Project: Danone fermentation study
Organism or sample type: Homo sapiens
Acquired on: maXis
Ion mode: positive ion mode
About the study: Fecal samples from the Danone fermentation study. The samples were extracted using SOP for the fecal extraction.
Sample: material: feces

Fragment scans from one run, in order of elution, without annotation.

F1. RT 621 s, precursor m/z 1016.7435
87.045 23
117.093 11
157.121 12
447.296 11
563.377 17
621.417 20
679.464 24
737.502 24
795.548 30
853.597 25
911.635 20
969.674 12
1015.208 12
1016.739 100

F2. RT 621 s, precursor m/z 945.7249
283.268 5
284.266 5
337.101 3
527.468 2
601.424 3
631.421 3
669.938 3
689.479 3
929.373 3
938.864 2
942.697 4
942.774 3
943.703 8
945.723 100

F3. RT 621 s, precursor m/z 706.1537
87.047 7
117.093 8
175.132 9
365.134 100
417.274 8
686.807 27
687.138 23
687.477 20
687.807 7
702.542 8
703.826 9
704.152 7
704.492 12
706.152 47

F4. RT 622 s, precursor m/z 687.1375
99.080 3
117.091 3
186.123 3
247.829 2
267.176 3
305.872 4
438.285 3
447.293 3
505.334 2
563.372 2
679.461 3
685.152 6
685.437 21
687.138 100

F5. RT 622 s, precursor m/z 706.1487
81.031 6
365.136 98
366.139 27
447.303 8
686.808 44
687.135 36
687.485 9
687.799 7
702.543 11
703.545 12
703.825 17
704.497 17
704.590 8
706.148 100

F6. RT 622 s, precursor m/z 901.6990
283.261 11
613.400 5
615.422 5
878.593 5
897.687 5
898.614 6
898.653 8
898.721 7
898.936 5
899.125 6
899.320 6
899.636 27
899.958 27
901.693 100

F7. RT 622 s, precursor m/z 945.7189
117.062 2
283.267 5
284.268 4
539.910 2
649.475 2
706.121 2
941.688 3
941.771 4
942.658 3
942.730 3
943.662 11
943.717 6
943.893 3
945.720 100

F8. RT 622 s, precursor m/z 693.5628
117.090 9
186.126 9
210.894 6
238.131 6
385.238 14
386.249 7
438.283 8
533.342 7
690.439 7
690.509 11
691.459 60
691.516 14
691.800 10
693.566 100

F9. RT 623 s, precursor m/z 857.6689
87.042 4
283.253 5
284.267 5
583.387 3
600.443 3
853.523 4
853.626 7
853.716 3
854.138 3
854.626 6
854.721 6
855.603 8
855.653 9
857.668 100

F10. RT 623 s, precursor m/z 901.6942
283.260 13
284.269 5
409.284 3
897.674 11
897.723 4
897.952 3
898.308 6
898.681 15
898.973 6
899.118 4
899.555 3
899.620 18
899.956 20
901.693 100

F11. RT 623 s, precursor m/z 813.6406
87.042 4
157.122 3
333.208 3
337.106 3
371.236 3
527.367 3
529.415 5
577.148 3
809.597 12
810.599 12
811.619 13
811.872 4
812.068 5
813.641 100

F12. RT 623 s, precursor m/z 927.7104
87.046 10
293.173 5
309.278 7
310.281 6
687.120 6
923.152 7
923.631 16
924.070 7
924.139 6
924.176 7
924.646 12
925.629 6
925.661 9
927.706 100

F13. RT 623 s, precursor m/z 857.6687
99.082 4
175.134 3
283.264 7
284.265 3
803.212 5
853.576 3
853.677 5
853.717 4
854.581 3
854.658 4
854.719 4
855.630 6
855.655 6
857.667 100

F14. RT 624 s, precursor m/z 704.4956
87.044 12
99.078 13
157.124 6
203.127 7
365.138 100
366.135 18
417.260 28
447.293 6
563.368 7
687.133 10
701.471 10
701.539 26
702.516 9
702.976 6

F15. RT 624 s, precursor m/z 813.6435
81.032 8
87.044 6
117.091 4
283.268 6
284.271 4
529.350 4
809.583 6
809.682 4
810.599 6
811.553 13
811.604 12
811.633 13
812.051 8
813.642 100

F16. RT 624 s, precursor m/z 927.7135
87.043 5
264.103 4
309.284 7
371.252 4
845.083 4
923.138 10
923.638 6
923.681 5
923.735 4
924.149 7
924.638 6
924.788 4
925.710 6
927.713 100

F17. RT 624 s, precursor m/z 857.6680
283.261 4
284.266 4
679.461 2
802.881 2
803.562 2
853.533 2
853.610 3
853.685 4
854.611 3
854.676 3
854.723 2
855.573 3
855.663 4
857.669 100

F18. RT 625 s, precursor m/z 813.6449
101.068 4
117.093 4
283.264 3
284.263 7
475.294 3
531.363 3
742.384 3
809.589 5
810.557 4
810.637 3
810.682 5
811.611 15
812.049 3
813.645 100

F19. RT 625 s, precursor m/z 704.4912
81.031 13
87.045 23
117.089 13
175.132 13
365.137 100
366.137 31
389.253 11
417.256 18
505.337 12
679.462 12
687.133 14
698.820 11
701.538 29
704.488 36

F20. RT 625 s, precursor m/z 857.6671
108.086 1
186.126 2
283.259 3
284.267 5
411.942 1
412.277 1
853.647 3
853.730 2
854.539 2
854.621 3
854.706 2
855.407 1
855.631 3
857.669 100

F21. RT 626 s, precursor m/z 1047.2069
87.049 4
533.333 4
707.453 4
911.624 4
1018.706 4
1019.216 4
1023.698 5
1024.714 4
1044.229 7
1044.736 19
1045.172 4
1045.235 13
1045.664 5
1047.206 100

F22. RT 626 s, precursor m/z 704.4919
81.031 18
87.042 33
99.081 15
117.090 18
186.120 12
200.125 13
325.221 9
365.134 100
366.139 19
389.249 9
447.286 9
701.393 9
701.539 9
702.488 16

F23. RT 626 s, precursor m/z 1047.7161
87.044 9
203.125 3
475.288 2
795.553 3
911.632 3
960.129 3
1018.707 4
1023.708 7
1024.192 3
1044.220 15
1044.730 13
1045.229 16
1045.741 15
1047.716 100

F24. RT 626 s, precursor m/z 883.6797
156.138 3
310.281 7
337.098 4
599.426 4
706.824 3
879.583 7
879.684 4
879.931 7
880.265 5
880.595 8
880.947 4
881.565 4
881.677 11
883.681 100

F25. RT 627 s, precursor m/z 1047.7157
87.043 8
117.090 4
203.130 3
417.247 2
631.394 2
795.549 3
1019.185 3
1023.693 4
1024.231 3
1044.217 23
1044.727 22
1045.234 17
1045.746 14
1047.718 100

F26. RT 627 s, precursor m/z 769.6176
101.070 6
175.131 4
283.262 3
457.297 3
482.324 3
630.536 4
706.812 3
765.588 4
765.970 3
766.625 5
767.516 5
767.591 13
767.649 5
769.617 100

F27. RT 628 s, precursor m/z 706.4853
81.031 5
87.044 9
175.133 3
267.178 3
365.134 20
366.141 7
389.254 3
621.418 3
679.453 3
703.823 4
704.157 7
704.492 7
704.836 6
706.485 100

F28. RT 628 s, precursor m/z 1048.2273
87.044 7
145.085 3
995.683 3
1023.697 5
1024.202 5
1024.712 3
1044.221 14
1044.721 14
1045.246 22
1045.748 13
1046.256 13
1046.539 3
1046.705 98
1048.225 100

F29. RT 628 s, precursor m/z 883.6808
309.282 5
597.399 4
601.422 4
879.562 4
879.603 5
879.661 9
879.724 3
879.935 7
880.273 9
880.598 8
880.679 7
880.951 7
881.667 9
883.682 100

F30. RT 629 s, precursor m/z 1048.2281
87.043 5
563.375 2
737.501 4
1023.697 5
1024.197 5
1024.695 2
1025.229 2
1044.217 10
1044.722 15
1045.240 17
1045.751 10
1046.258 7
1046.704 70
1048.228 100

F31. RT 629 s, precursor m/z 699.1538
81.031 36
87.044 92
175.133 53
215.147 42
247.831 45
389.257 45
417.263 46
438.288 61
447.291 40
505.336 40
559.518 38
696.128 60
696.469 100
696.792 43

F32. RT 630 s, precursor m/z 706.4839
87.044 4
99.080 2
117.090 5
186.125 3
215.148 3
273.186 2
365.134 10
679.459 2
699.488 2
703.818 4
704.144 3
704.493 6
704.831 7
706.485 100

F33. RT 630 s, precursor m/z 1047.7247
87.044 3
563.377 5
737.495 3
795.543 4
853.583 3
911.627 3
1023.685 3
1024.209 5
1024.712 5
1044.220 9
1044.725 13
1045.245 17
1045.743 16
1047.722 100

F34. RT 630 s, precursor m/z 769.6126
101.070 3
199.135 2
283.264 5
284.264 3
285.240 2
457.290 2
485.273 3
707.598 3
765.624 3
766.587 6
766.894 2
767.501 2
767.608 7
769.615 100

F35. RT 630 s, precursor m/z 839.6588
309.273 4
310.286 4
518.334 2
579.407 2
583.440 2
706.157 3
744.875 2
767.524 2
783.191 2
835.525 2
836.713 3
837.596 4
837.668 4
839.655 100

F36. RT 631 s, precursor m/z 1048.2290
87.044 3
505.343 3
679.451 3
737.509 3
853.586 4
1023.704 5
1024.195 3
1044.228 8
1044.735 11
1045.250 15
1045.747 18
1046.260 7
1046.701 58
1048.230 100

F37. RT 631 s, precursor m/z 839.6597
309.280 7
529.346 3
555.386 2
583.447 2
705.031 2
748.492 2
835.604 2
835.705 3
836.160 2
836.231 2
836.572 4
837.244 2
837.661 6
839.658 100

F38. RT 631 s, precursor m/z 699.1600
87.044 100
117.090 68
175.131 33
247.828 34
267.179 49
305.875 40
389.250 52
409.265 37
417.258 87
438.290 37
563.377 46
696.137 43
696.468 44
696.797 44

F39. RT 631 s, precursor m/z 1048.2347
87.044 3
679.465 2
737.493 3
795.545 2
853.568 2
1023.708 2
1024.690 2
1044.220 6
1044.723 10
1045.243 20
1045.750 18
1046.258 10
1046.705 40
1048.229 100

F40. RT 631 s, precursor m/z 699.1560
101.095 57
117.089 62
175.133 48
215.146 55
233.174 69
247.831 72
273.187 52
409.270 47
417.259 100
438.285 54
447.292 63
467.308 91
679.467 51
696.136 56

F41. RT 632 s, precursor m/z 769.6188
101.071 2
283.263 3
284.269 2
285.270 2
706.480 1
706.595 2
765.596 3
765.649 2
766.607 6
766.661 2
767.588 3
767.793 2
768.020 2
769.615 100

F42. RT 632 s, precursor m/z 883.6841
309.281 3
310.279 6
365.139 2
864.605 3
879.605 5
879.667 3
879.720 4
879.927 6
880.259 6
880.601 4
880.704 3
880.936 4
881.679 7
883.685 100

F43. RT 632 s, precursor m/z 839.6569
87.047 2
101.069 2
177.114 2
309.278 5
310.283 3
311.277 2
529.353 2
583.436 4
835.638 2
835.711 5
836.619 3
837.107 2
837.615 6
839.659 100

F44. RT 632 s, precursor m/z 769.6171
101.072 1
283.268 2
284.269 3
706.605 1
765.573 2
765.610 2
765.656 2
766.604 2
766.670 2
767.533 2
767.610 5
767.858 2
768.030 1
769.616 100

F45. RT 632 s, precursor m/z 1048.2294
87.043 2
117.091 2
389.249 2
679.458 2
737.507 3
795.545 3
1024.220 3
1044.229 5
1044.734 3
1045.249 10
1045.758 8
1046.245 8
1046.704 23
1048.227 100

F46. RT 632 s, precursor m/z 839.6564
87.042 2
248.176 2
309.276 4
310.282 4
365.137 3
556.355 2
835.563 2
835.715 3
836.648 3
836.722 2
837.557 3
837.624 5
837.928 2
839.661 100

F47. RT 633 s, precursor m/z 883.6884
309.274 3
310.285 2
879.588 4
879.733 3
879.880 2
879.932 6
880.119 2
880.264 5
880.593 5
880.656 3
880.935 2
881.603 3
881.672 8
883.684 100

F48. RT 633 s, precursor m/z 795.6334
117.090 2
310.288 2
409.266 4
464.847 2
747.494 4
757.524 3
791.528 5
791.670 2
792.042 4
792.579 4
793.185 3
793.492 32
793.606 8
795.633 100

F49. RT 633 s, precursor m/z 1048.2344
87.044 2
505.337 2
679.468 2
737.503 2
795.542 3
853.581 2
1027.711 2
1044.217 4
1044.718 4
1045.251 14
1045.750 15
1046.257 10
1046.706 23
1048.231 100

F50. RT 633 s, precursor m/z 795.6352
485.279 4
512.341 2
706.478 3
747.471 3
791.523 4
791.672 3
792.033 7
792.086 2
792.628 3
792.989 2
793.037 2
793.495 20
793.606 5
795.631 100

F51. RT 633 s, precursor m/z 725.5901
87.045 7
411.370 5
685.433 49
686.441 18
687.448 7
705.464 7
705.910 4
706.148 36
706.482 34
706.809 6
722.654 6
723.532 7
723.592 20
725.594 100

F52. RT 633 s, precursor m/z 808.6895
175.132 3
177.118 4
183.210 3
221.140 3
283.264 100
284.265 16
706.476 3
738.568 3
804.628 7
805.543 9
805.646 11
806.238 3
806.537 9
808.689 34

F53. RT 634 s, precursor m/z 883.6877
309.281 4
310.276 4
813.648 3
879.603 4
879.739 3
879.932 5
880.256 8
880.597 7
880.744 3
880.928 3
881.623 4
881.659 4
881.727 5
883.681 100

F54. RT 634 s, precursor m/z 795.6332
87.043 3
215.148 2
233.172 3
309.278 2
310.287 2
707.149 2
747.486 3
791.533 4
791.685 3
792.037 2
792.682 2
793.497 16
793.588 5
795.633 100

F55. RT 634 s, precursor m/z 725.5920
401.229 5
685.432 33
686.441 13
705.993 3
706.147 31
706.489 31
706.819 13
707.158 14
722.612 4
723.491 5
723.565 7
723.618 5
723.883 4
725.589 100

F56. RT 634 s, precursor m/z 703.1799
117.091 62
186.124 53
233.175 57
247.832 74
267.175 69
365.138 100
389.252 76
409.267 57
438.290 84
447.296 62
467.306 83
505.334 60
621.422 81
679.457 95

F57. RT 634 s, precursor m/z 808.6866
87.042 4
101.071 6
283.265 100
284.267 18
642.076 4
706.140 6
804.562 4
804.638 8
805.520 14
805.609 5
805.646 5
806.526 9
806.631 5
808.688 47

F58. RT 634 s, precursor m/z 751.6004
233.181 7
493.315 5
706.148 11
706.409 6
747.592 7
748.165 7
748.382 6
748.477 9
748.590 9
748.849 8
749.501 31
749.599 16
749.849 10
751.608 100

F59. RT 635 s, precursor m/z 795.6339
101.069 2
309.281 3
310.278 3
337.095 1
671.000 1
706.493 2
791.542 2
791.668 2
792.021 3
792.530 2
792.691 2
793.488 21
793.619 4
795.632 100

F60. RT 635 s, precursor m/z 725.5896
81.034 3
87.042 3
439.329 3
685.443 26
686.443 14
706.150 24
706.479 17
706.824 14
707.159 5
722.623 4
723.514 5
723.565 6
723.839 5
725.588 100

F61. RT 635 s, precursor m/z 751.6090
87.045 5
707.160 5
725.490 4
748.196 4
748.496 12
748.603 5
748.882 6
749.013 7
749.160 5
749.500 17
749.563 10
749.839 9
749.969 5
751.607 100

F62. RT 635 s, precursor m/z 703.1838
99.080 73
117.090 62
175.131 61
233.176 66
305.874 74
365.138 66
409.270 65
438.289 62
447.292 92
496.330 60
505.335 81
563.381 73
621.418 100
679.458 79

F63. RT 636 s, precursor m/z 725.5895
87.043 7
685.438 18
686.436 11
706.154 24
706.477 17
706.828 14
707.152 5
707.483 5
722.617 4
723.487 4
723.578 8
723.847 6
723.998 4
725.591 100

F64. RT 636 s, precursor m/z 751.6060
310.278 4
389.250 5
503.323 4
706.168 7
747.493 4
747.575 4
748.510 14
748.583 7
748.856 5
749.505 9
749.534 9
749.580 11
749.838 13
751.603 100

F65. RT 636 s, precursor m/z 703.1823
117.091 51
267.176 40
305.871 54
365.136 100
389.251 64
409.266 47
438.288 52
447.294 44
467.310 56
496.334 57
563.376 47
621.419 72
679.460 83
699.480 52

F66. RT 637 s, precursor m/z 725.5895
284.262 3
469.364 2
685.433 16
686.437 7
706.150 21
706.483 17
706.813 10
707.156 3
722.498 4
722.591 3
723.493 4
723.570 6
723.840 3
725.590 100

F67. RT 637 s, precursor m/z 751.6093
87.042 3
469.237 3
706.152 4
706.488 3
725.485 6
747.603 4
748.179 5
748.513 12
748.581 6
748.654 6
749.506 19
749.592 8
749.836 8
751.603 100

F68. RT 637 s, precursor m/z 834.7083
85.101 6
87.042 7
227.237 5
309.278 100
310.287 27
694.593 6
763.581 11
764.591 8
785.560 5
830.654 10
831.638 7
831.689 8
832.612 11
834.702 56

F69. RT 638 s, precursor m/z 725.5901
87.043 5
283.264 3
685.435 11
686.436 7
706.152 12
706.484 12
706.827 5
707.483 3
722.514 3
723.179 4
723.501 5
723.553 4
723.849 3
725.591 100

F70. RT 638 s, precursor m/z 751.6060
469.353 3
706.179 4
706.485 4
706.816 6
725.158 3
748.184 6
748.510 5
748.603 8
748.845 8
749.172 5
749.497 10
749.593 15
749.837 18
751.607 100

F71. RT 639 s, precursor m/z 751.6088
309.279 3
310.281 3
706.149 2
707.150 4
725.156 4
725.483 3
747.585 3
748.505 7
748.598 5
748.854 3
749.502 4
749.607 7
749.836 8
751.604 100

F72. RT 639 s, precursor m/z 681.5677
117.092 3
287.092 3
337.104 35
337.212 2
338.111 12
365.136 100
366.137 26
663.453 5
678.410 7
679.408 4
679.494 2
679.539 4
679.583 3
681.564 39

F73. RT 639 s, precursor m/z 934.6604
81.031 8
256.158 7
866.671 100
867.549 7
867.673 40
868.677 20
880.272 7
908.125 7
930.620 33
930.747 8
931.128 36
931.642 16
932.147 26
932.635 12

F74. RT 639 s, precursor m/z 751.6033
447.293 2
465.342 3
706.493 5
725.166 3
725.506 3
748.176 4
748.501 4
748.594 4
748.645 3
749.176 2
749.505 12
749.591 9
749.842 6
751.607 100

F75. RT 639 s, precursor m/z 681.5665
287.087 3
337.106 35
338.106 10
339.110 3
365.136 100
366.143 18
401.269 3
607.392 3
664.471 2
678.413 8
679.419 4
679.464 4
681.565 40

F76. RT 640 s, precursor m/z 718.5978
87.045 24
117.090 12
283.264 100
284.267 10
337.109 11
428.271 13
715.141 10
715.481 41
715.550 17
715.821 69
716.149 55
716.482 28
716.548 19
718.593 96

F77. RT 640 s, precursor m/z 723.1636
87.045 37
200.122 15
283.262 100
284.271 16
399.241 16
685.437 51
686.443 14
706.489 14
719.604 38
720.629 39
721.499 20
721.582 14
721.637 32
723.163 37

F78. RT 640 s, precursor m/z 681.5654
337.104 48
338.111 8
365.137 100
366.139 16
367.143 3
678.413 7
679.436 2
679.460 2
679.555 2
681.568 42

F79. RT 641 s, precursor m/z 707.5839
247.829 31
305.874 31
365.136 97
366.141 31
389.253 32
447.295 29
621.413 27
679.461 30
704.499 34
704.835 46
705.167 49
705.470 43
705.806 32
707.584 100

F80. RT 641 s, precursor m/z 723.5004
87.043 44
99.080 14
117.092 13
229.144 21
283.264 52
325.222 19
685.436 67
686.447 15
706.147 23
720.636 82
721.486 25
721.530 28
721.639 18
723.503 100

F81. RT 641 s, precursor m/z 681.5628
243.102 2
247.820 2
337.107 46
338.068 2
338.109 7
365.136 100
366.140 25
663.460 2
678.419 6
678.592 2
679.409 3
679.519 5
681.565 57

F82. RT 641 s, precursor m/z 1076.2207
87.046 4
99.080 5
203.130 6
675.956 3
1048.232 7
1048.725 4
1052.715 3
1053.216 4
1053.729 3
1054.216 4
1073.257 15
1073.756 14
1074.260 7
1076.230 100

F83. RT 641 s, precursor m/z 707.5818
175.135 19
186.124 17
305.873 26
365.138 96
366.141 25
438.286 30
447.296 19
621.419 18
704.493 42
704.827 38
705.167 21
705.467 36
705.799 29
707.582 100

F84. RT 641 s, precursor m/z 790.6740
87.045 9
187.036 15
309.279 100
310.282 24
445.246 11
719.613 6
786.496 7
786.544 10
786.627 8
787.044 13
787.544 22
787.592 16
788.597 13
790.679 66

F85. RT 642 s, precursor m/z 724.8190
87.044 12
200.121 5
203.128 4
283.263 5
685.432 20
686.440 6
706.152 13
706.488 10
706.819 7
721.513 5
721.579 6
721.641 10
723.165 21
724.821 100

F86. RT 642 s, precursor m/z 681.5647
307.698 2
337.106 45
338.107 11
365.087 5
365.136 100
366.137 18
367.149 3
439.183 2
663.451 2
678.406 8
678.601 3
679.427 6
679.541 3
681.565 73

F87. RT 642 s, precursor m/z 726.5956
87.045 14
200.122 7
685.441 15
686.439 7
706.147 11
706.486 16
706.822 14
723.498 17
723.550 8
723.838 13
724.178 11
724.463 6
724.817 83
726.596 100

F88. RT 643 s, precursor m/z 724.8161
87.044 7
200.124 6
229.143 6
283.262 6
685.435 15
686.442 5
706.150 8
706.490 8
706.822 5
721.568 5
721.637 7
722.179 5
723.167 21
724.817 100

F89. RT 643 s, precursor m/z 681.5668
215.146 2
337.104 50
338.108 6
365.043 2
365.136 100
366.140 21
367.147 3
371.254 2
401.269 6
678.419 7
679.414 3
679.461 5
679.552 3
681.563 85

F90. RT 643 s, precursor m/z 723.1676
87.045 32
117.091 18
175.134 14
200.121 26
283.262 100
284.265 22
685.434 28
719.499 14
720.626 61
721.480 17
721.570 30
721.604 20
721.649 28
723.166 45

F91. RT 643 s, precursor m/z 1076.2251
87.041 8
200.120 4
203.130 7
679.470 3
989.165 4
1047.720 4
1048.244 5
1052.723 10
1053.230 9
1073.251 15
1073.760 28
1074.178 6
1074.252 19
1076.232 100
